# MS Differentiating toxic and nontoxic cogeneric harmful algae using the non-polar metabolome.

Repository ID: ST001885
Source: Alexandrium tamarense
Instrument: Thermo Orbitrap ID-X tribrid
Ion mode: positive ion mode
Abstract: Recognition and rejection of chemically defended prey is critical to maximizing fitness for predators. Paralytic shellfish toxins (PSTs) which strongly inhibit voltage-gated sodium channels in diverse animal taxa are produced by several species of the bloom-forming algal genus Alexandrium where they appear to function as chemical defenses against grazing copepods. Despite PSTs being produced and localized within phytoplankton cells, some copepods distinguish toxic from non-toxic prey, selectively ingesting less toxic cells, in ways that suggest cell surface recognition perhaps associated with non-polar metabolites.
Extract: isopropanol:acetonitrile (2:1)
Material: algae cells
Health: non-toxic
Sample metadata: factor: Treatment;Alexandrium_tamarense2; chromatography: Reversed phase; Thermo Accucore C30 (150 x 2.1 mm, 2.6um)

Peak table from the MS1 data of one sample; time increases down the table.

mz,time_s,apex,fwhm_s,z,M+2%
495.802,139,2.0e6,4,2,-
800.495,139,1.6e6,6,1,11
716.552,139,1.5e6,3,1,-
603.415,139,9.9e5,3,2,-
823.461,139,8.9e5,4,1,14
784.468,139,8.0e5,3,1,-
1013.545,139,6.0e5,5,1,-
852.562,139,6.0e5,3,1,-
540.387,139,3.1e6,2,1,-
427.303,139,2.7e6,3,1,-
501.811,139,2.6e6,3,2,-
502.810,139,2.2e6,3,2,-
672.526,139,2.0e6,3,1,-
790.547,139,2.0e6,3,1,14
494.803,139,2.0e6,4,2,-
990.579,139,1.4e6,4,1,-
992.594,139,1.2e6,6,1,-
620.393,139,9.1e5,3,1,26
559.389,139,8.6e5,3,2,-
802.510,139,8.4e5,8,1,-
798.483,139,8.3e5,3,-,-
784.557,139,7.2e5,3,1,-
602.426,139,7.2e5,4,1,-
353.341,139,6.6e5,4,-,-
714.390,139,6.3e5,3,1,-
599.410,139,6.0e5,5,-,-
387.311,139,5.9e5,3,-,-
838.547,140,3.6e6,3,1,16
846.573,140,2.9e6,10,1,8
628.500,140,2.4e6,3,1,-
898.604,140,1.5e6,4,-,-
890.599,140,1.5e6,2,1,-
872.589,140,1.3e6,2,1,20
667.418,140,1.3e6,3,1,-
662.463,140,9.1e5,3,-,-
928.615,140,8.7e5,4,1,-
537.375,140,7.8e5,3,2,-
880.509,140,7.2e5,3,1,-
921.607,140,6.3e5,3,1,-
690.494,140,6.1e5,3,1,-
624.447,140,2.6e6,3,1,-
629.347,140,1.5e6,4,1,-
908.540,140,9.6e5,3,1,-
564.462,140,7.0e5,4,1,-
515.362,140,6.4e5,3,2,-
584.473,141,2.6e6,3,1,-
728.510,141,2.6e6,3,1,17
706.489,141,1.4e6,3,1,-
887.480,141,1.3e6,3,1,-
910.556,141,7.6e5,3,-,-
589.429,141,7.0e5,4,1,-
648.447,141,6.7e5,3,1,-
968.665,141,6.5e5,4,-,-
540.447,141,3.2e6,3,1,-
508.436,141,9.8e5,3,1,-
910.640,141,9.7e5,3,1,-
880.613,141,9.2e5,4,1,-
545.403,141,7.4e5,2,-,-
860.588,141,7.2e5,7,1,-
409.347,141,7.0e5,3,-,-
400.426,141,6.2e5,3,-,-
802.589,141,5.6e5,3,1,-
966.703,142,2.3e6,3,1,14
758.563,142,1.4e6,3,1,-
980.719,142,1.3e6,3,1,-
431.384,142,1.0e6,5,1,-
720.505,142,9.3e5,6,-,-
836.586,142,8.3e5,4,1,-
496.421,143,3.4e6,2,1,-
844.521,143,1.0e6,5,1,-
792.560,143,9.0e5,4,1,-
899.635,143,8.8e5,3,1,-
668.473,143,8.0e5,4,1,-
872.631,143,7.6e5,3,1,-
714.536,143,1.7e6,3,1,-
748.407,143,1.3e6,3,1,44
828.605,143,9.6e5,3,1,-
714.605,143,6.8e5,3,1,-
862.646,143,5.9e5,3,-,-
807.556,143,5.6e5,3,1,-
452.395,144,2.0e6,3,1,-
670.510,144,1.7e6,3,1,-
501.376,144,1.0e6,3,1,-
831.466,144,6.7e5,4,-,-
818.620,144,6.7e5,3,-,-
485.360,144,6.7e5,4,1,-
924.620,144,6.6e5,3,1,-
850.604,144,6.3e5,4,1,-
748.534,144,6.0e5,4,1,-
685.578,144,2.5e6,3,-,-
832.594,144,2.2e6,4,1,17
703.588,144,2.1e6,4,-,-
457.350,144,2.0e6,3,1,-
313.274,144,1.5e6,4,1,-
920.586,144,1.1e6,3,1,-
774.594,144,7.0e5,3,1,-
707.503,144,7.0e5,3,-,-
756.456,144,6.8e5,3,1,-
340.394,144,6.3e5,4,-,-
722.520,144,6.1e5,3,1,-
615.366,144,5.7e5,4,-,-
353.266,145,3.8e6,3,1,-
815.527,145,1.9e6,3,1,-
331.284,145,1.6e6,4,1,-
374.307,145,1.3e6,3,1,23
406.329,145,1.2e6,5,1,-
631.439,145,1.2e6,3,1,16
784.578,145,1.2e6,4,-,-
850.498,145,8.5e5,3,-,-
712.430,145,7.0e5,3,-,-
348.311,145,6.5e5,4,1,-
798.536,145,6.5e5,3,1,-
713.585,145,6.3e5,3,-,-
1361.074,145,5.9e5,3,-,-
789.534,145,5.5e5,3,-,-
708.543,145,4.1e6,3,-,-
674.463,145,3.8e6,3,1,16
679.418,145,3.1e6,3,1,-
713.511,145,3.0e6,4,1,12
626.484,145,1.7e6,3,1,-
413.324,145,1.6e6,3,1,-
846.536,145,1.5e6,4,1,-
864.583,145,1.3e6,8,1,15
408.368,145,1.3e6,3,1,-
848.588,145,1.2e6,10,1,-
683.543,145,8.6e5,2,-,-
599.410,145,6.2e5,4,-,-
826.568,145,6.0e5,5,1,88
583.415,146,3.5e6,4,1,-
828.526,146,1.4e6,4,1,-
587.413,146,1.3e6,3,1,-
833.481,146,1.2e6,4,1,-
730.568,146,9.7e5,3,1,-
745.508,146,7.5e5,4,-,-
654.436,146,7.2e5,4,1,-
660.424,146,6.8e5,3,-,-
437.287,146,6.5e5,4,-,-
744.541,146,6.0e5,3,1,-
391.342,146,5.7e5,4,-,-
408.308,146,3.9e6,4,1,-
918.609,146,2.2e6,6,1,18
582.458,146,2.0e6,3,1,-
717.545,146,1.5e6,3,1,-
735.556,146,1.1e6,3,1,-
338.342,146,1.0e6,13,1,-
812.589,146,7.3e5,4,1,-
760.536,146,6.8e5,3,1,-
369.298,146,6.8e5,3,-,-
657.455,146,6.2e5,3,-,-
669.434,146,5.8e5,3,1,-
628.195,146,5.8e5,2,-,-
835.497,146,5.7e5,4,1,-
932.602,147,5.3e6,3,1,23
937.557,147,4.6e6,3,1,24
778.502,147,2.8e6,3,1,30
740.552,147,2.3e6,4,1,-
798.573,147,2.2e6,4,1,-
228.196,147,1.8e6,3,-,-
538.431,147,1.8e6,3,1,-
902.614,147,1.7e6,8,1,23
829.542,147,1.3e6,3,1,31
686.541,147,1.2e6,3,1,-
347.316,147,9.8e5,3,-,-
364.342,147,9.7e5,3,1,-
730.600,147,8.9e5,3,-,-
384.347,147,7.7e5,12,-,-
712.589,147,7.3e5,3,1,-
643.436,147,6.9e5,3,1,-
543.387,147,6.6e5,3,-,-
643.397,147,5.5e5,7,1,-
608.473,147,1.8e6,3,1,-
818.578,147,1.7e6,5,1,20
642.515,147,1.6e6,3,1,-
900.598,147,1.0e6,4,1,-
702.479,147,6.7e5,3,-,-
650.463,147,5.9e5,3,1,32
613.429,147,5.8e5,3,-,-
882.586,147,5.7e5,4,1,-
719.450,148,1.8e6,3,1,-
960.633,148,1.4e6,3,1,31
802.583,148,7.3e5,7,1,-
702.494,148,6.1e5,7,-,-
696.526,149,2.6e6,5,1,7
681.434,149,2.6e6,4,1,11
598.489,149,2.0e6,3,1,-
714.494,149,1.7e6,4,1,-
494.405,149,1.1e6,3,1,-
746.520,149,1.0e6,4,1,-
1037.748,149,6.9e5,4,1,-
978.666,149,6.5e5,3,1,22
604.457,149,6.3e5,3,-,-
926.635,149,6.2e5,3,1,-
704.510,149,4.7e6,3,1,10
746.557,149,3.5e6,3,1,12
742.526,149,2.6e6,3,1,14
664.478,149,2.6e6,4,1,16
760.572,149,2.4e6,3,1,13
902.395,149,1.4e6,3,1,17
910.556,149,1.3e6,3,1,-
564.447,149,1.2e6,4,1,-
